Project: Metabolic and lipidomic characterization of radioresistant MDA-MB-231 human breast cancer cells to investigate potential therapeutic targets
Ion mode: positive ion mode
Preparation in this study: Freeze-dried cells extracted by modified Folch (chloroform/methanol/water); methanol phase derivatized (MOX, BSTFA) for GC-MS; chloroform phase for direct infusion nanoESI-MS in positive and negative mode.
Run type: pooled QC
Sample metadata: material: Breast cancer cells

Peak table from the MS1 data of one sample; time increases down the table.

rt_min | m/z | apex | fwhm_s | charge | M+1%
1.35 | 825.1 | 1.9e4 | 1 | 1 | 79
1.35 | 608.8 | 3.1e4 | 1 | - | -
1.35 | 628.0 | 2.2e4 | 2 | - | -
1.35 | 799.0 | 2.1e4 | 1 | - | -
1.35 | 768.8 | 2.1e4 | 2 | - | -
1.35 | 805.4 | 2.0e4 | 2 | - | -
1.35 | 844.1 | 1.9e4 | 1 | - | -
1.35 | 670.0 | 1.8e4 | 1 | - | -
1.35 | 756.5 | 1.8e4 | 3 | - | -
1.35 | 607.1 | 1.7e4 | 2 | - | -
1.35 | 1036.3 | 2.7e4 | 4 | - | -
1.35 | 810.4 | 2.3e4 | 4 | - | -
1.35 | 593.6 | 2.3e4 | 4 | - | -
1.35 | 792.5 | 2.1e4 | 3 | - | -
1.35 | 1039.7 | 2.1e4 | 11 | - | -
1.35 | 640.9 | 1.9e4 | 4 | - | -
1.35 | 791.2 | 1.7e4 | 1 | - | -
1.35 | 684.1 | 2.8e4 | 6 | - | -
1.35 | 615.2 | 2.0e4 | 2 | - | -
1.35 | 748.4 | 2.0e4 | 7 | - | -
1.35 | 614.3 | 1.9e4 | 4 | - | -
1.35 | 812.5 | 1.8e4 | 5 | - | -
1.36 | 1009.0 | 3.4e4 | 6 | - | -
1.36 | 609.8 | 2.7e4 | 1 | - | -
1.36 | 577.1 | 2.6e4 | 8 | - | -
1.36 | 1035.4 | 2.2e4 | 3 | - | -
1.36 | 783.6 | 2.1e4 | 8 | - | -
1.36 | 564.6 | 2.1e4 | 3 | - | -
1.36 | 1169.2 | 1.9e4 | 3 | - | -
1.36 | 830.5 | 1.7e4 | 8 | - | -
1.36 | 783.4 | 3.0e4 | 2 | - | -
1.36 | 1008.7 | 2.8e4 | 3 | - | -
1.36 | 985.3 | 2.6e4 | 10 | - | -
1.36 | 910.7 | 1.9e4 | 1 | - | -
1.36 | 584.8 | 1.8e4 | 6 | - | -
1.36 | 1034.0 | 1.7e4 | 3 | - | -
1.36 | 826.6 | 1.7e4 | 9 | - | -
1.36 | 562.8 | 3.5e4 | 3 | - | -
1.36 | 632.8 | 2.6e4 | 3 | - | -
1.36 | 834.5 | 2.3e4 | 5 | - | -
1.36 | 607.9 | 2.3e4 | 4 | - | -
1.36 | 776.3 | 2.2e4 | 4 | - | -
1.36 | 1055.6 | 2.1e4 | 3 | - | -
1.36 | 750.2 | 1.7e4 | 4 | 1 | 67
1.36 | 785.1 | 3.6e4 | 17 | - | -
1.36 | 610.7 | 3.2e4 | 6 | - | -
1.36 | 784.1 | 2.7e4 | 2 | - | -
1.36 | 1033.4 | 2.0e4 | 5 | - | -
1.36 | 591.4 | 1.9e4 | 2 | - | -
1.36 | 626.4 | 1.8e4 | 3 | - | -
1.36 | 817.9 | 3.4e4 | 7 | - | -
1.36 | 822.8 | 3.1e4 | 9 | - | -
1.36 | 762.3 | 3.1e4 | 4 | 1 | 54
1.36 | 623.2 | 2.4e4 | 2 | - | -
1.36 | 533.0 | 2.1e4 | 5 | - | -
1.36 | 537.4 | 2.0e4 | 1 | - | -
1.36 | 836.8 | 1.7e4 | 2 | - | -
1.37 | 1034.2 | 2.2e4 | 12 | - | -
1.37 | 772.7 | 2.2e4 | 15 | - | -
1.37 | 795.7 | 2.2e4 | 10 | - | -
1.37 | 1014.7 | 1.8e4 | 1 | - | -
1.37 | 836.5 | 1.8e4 | 8 | - | -
1.37 | 789.9 | 3.1e4 | 7 | - | -
1.37 | 815.2 | 2.4e4 | 5 | - | -
1.37 | 792.4 | 2.3e4 | 3 | - | -
1.37 | 834.1 | 2.2e4 | 3 | - | -
1.37 | 780.5 | 1.9e4 | 5 | - | -
1.37 | 1033.4 | 1.8e4 | 5 | - | -
1.37 | 826.5 | 1.8e4 | 2 | - | -
1.37 | 782.5 | 3.0e4 | 6 | - | -
1.37 | 578.0 | 3.0e4 | 3 | - | -
1.37 | 484.9 | 2.4e4 | 3 | - | -
1.37 | 593.9 | 2.3e4 | 2 | - | -
1.37 | 813.5 | 2.1e4 | 7 | - | -
1.37 | 687.1 | 2.0e4 | 10 | - | -
1.37 | 832.7 | 2.7e4 | 4 | - | -
1.37 | 810.8 | 2.5e4 | 1 | - | -
1.37 | 564.0 | 2.3e4 | 1 | - | -
1.37 | 828.5 | 2.1e4 | 2 | - | -
1.37 | 986.2 | 2.0e4 | 8 | - | -
1.37 | 504.6 | 2.0e4 | 6 | - | -
1.37 | 590.7 | 1.9e4 | 9 | - | -
1.37 | 823.7 | 1.9e4 | 2 | - | -
1.37 | 825.3 | 1.8e4 | 1 | - | -
1.37 | 811.3 | 1.7e4 | 5 | - | -
1.38 | 611.1 | 3.6e4 | 8 | 1 | 56
1.38 | 721.4 | 2.5e4 | 8 | 1 | 56
1.38 | 811.5 | 2.3e4 | 5 | - | -
1.38 | 598.5 | 2.1e4 | 16 | - | -
1.38 | 1037.2 | 2.0e4 | 8 | - | -
1.38 | 686.3 | 2.0e4 | 2 | - | -
1.38 | 522.0 | 1.7e4 | 3 | - | -
1.38 | 592.4 | 2.3e4 | 3 | - | -
1.38 | 747.5 | 2.1e4 | 8 | - | -
1.38 | 850.5 | 2.0e4 | 5 | - | -
1.38 | 735.5 | 1.9e4 | 7 | - | -
1.38 | 757.7 | 1.9e4 | 3 | - | -
1.38 | 1034.8 | 1.8e4 | 6 | - | -
1.38 | 824.8 | 2.4e4 | 3 | 1 | 64
1.38 | 614.8 | 2.1e4 | 16 | - | -
